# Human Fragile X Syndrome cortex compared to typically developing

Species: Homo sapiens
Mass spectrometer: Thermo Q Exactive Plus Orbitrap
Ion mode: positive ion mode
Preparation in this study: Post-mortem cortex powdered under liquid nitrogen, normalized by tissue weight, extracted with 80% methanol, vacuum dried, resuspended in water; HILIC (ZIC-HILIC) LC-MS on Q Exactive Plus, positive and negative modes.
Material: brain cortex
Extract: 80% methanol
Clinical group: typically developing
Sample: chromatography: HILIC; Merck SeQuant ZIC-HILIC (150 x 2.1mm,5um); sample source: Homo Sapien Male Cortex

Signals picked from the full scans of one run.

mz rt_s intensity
124.076 890 4.8e4
125.020 890 4.6e4
126.091 891 4.3e4
105.074 893 5.7e4
297.242 893 4.1e4
988.585 894 1.6e5
275.207 894 9.8e4
872.863 894 7.1e4
217.107 894 5.6e4
98.072 894 4.5e4
111.117 896 4.2e4
152.107 897 4.0e4
253.216 897 3.8e4
133.086 897 3.7e4
122.071 897 3.5e4
166.123 899 3.7e4
118.090 900 5.0e4
180.138 900 4.2e4
933.553 902 6.8e4
988.761 902 6.7e4
177.958 902 4.0e4
201.973 903 7.1e4
242.175 903 3.9e4
86.006 904 4.5e4
112.076 904 3.8e4
119.086 906 8.2e5
118.091 907 5.2e4
175.131 907 5.2e4
212.106 907 5.0e4
176.961 907 4.0e4
150.058 909 5.4e4
169.134 909 4.4e4
139.075 909 4.3e4
202.217 909 3.9e4
98.060 909 3.5e4
203.052 912 4.1e4
166.046 912 4.1e4
226.180 912 4.1e4
933.608 913 8.0e4
106.087 913 5.1e4
198.185 913 4.3e4
212.087 915 5.4e4
124.076 915 4.6e4
96.958 915 3.1e4
119.086 916 8.3e5
651.782 916 1.0e5
988.820 916 6.3e4
148.060 918 4.5e4
220.133 918 4.0e4
319.234 918 3.9e4
288.196 919 4.6e4
223.096 919 3.8e4
169.086 919 3.4e4
164.128 919 3.3e4
140.011 921 4.6e4
152.107 921 3.9e4
141.102 923 3.1e4
215.154 925 6.9e5
748.351 925 8.3e4
159.075 925 7.7e4
127.123 925 4.2e4
137.071 925 3.8e4
119.086 926 8.2e5
172.097 926 4.1e4
107.086 926 3.4e4
884.575 928 6.0e4
115.054 928 5.1e4
130.098 928 3.9e4
253.216 929 4.7e4
162.929 932 3.9e4
226.180 932 3.3e4
933.663 934 6.8e4
212.087 934 5.7e4
934.050 934 4.7e4
838.071 935 6.7e4
839.750 935 6.0e4
735.625 935 4.9e4
125.020 935 4.0e4
136.112 935 3.5e4
140.011 937 4.8e4
365.207 937 3.7e4
154.086 937 3.6e4
313.176 938 4.6e4
181.031 938 4.1e4
272.185 938 3.7e4
169.134 940 4.6e4
988.643 940 4.4e4
177.958 940 3.8e4
174.149 940 3.7e4
155.107 940 3.0e4
297.242 941 4.1e4
988.821 942 4.3e4
98.072 942 3.7e4
884.682 944 5.5e4
122.071 944 3.9e4
807.455 945 5.2e4
86.006 945 3.9e4
149.096 945 3.8e4
144.066 945 3.8e4
536.165 947 5.0e4
155.982 948 4.8e4
198.185 948 4.6e4
136.112 948 4.1e4
389.345 948 3.2e4
119.086 950 8.5e5
288.955 950 4.0e4
325.143 950 3.7e4
158.118 950 3.5e4
119.086 954 8.7e5
140.004 957 3.7e4
118.091 959 5.4e4
154.948 959 3.6e4
933.885 961 5.0e4
97.065 961 4.4e4
164.128 961 4.1e4
166.123 963 4.2e4
155.107 964 3.5e4
673.154 967 5.3e4
536.165 967 4.3e4
79.022 967 4.2e4
157.097 967 3.2e4
160.116 969 3.4e4
988.642 970 8.3e4
121.966 970 5.9e4
180.102 972 3.6e4
140.011 973 4.4e4
112.051 973 3.6e4
884.681 976 5.4e4
119.086 978 8.7e5
99.056 978 3.4e4
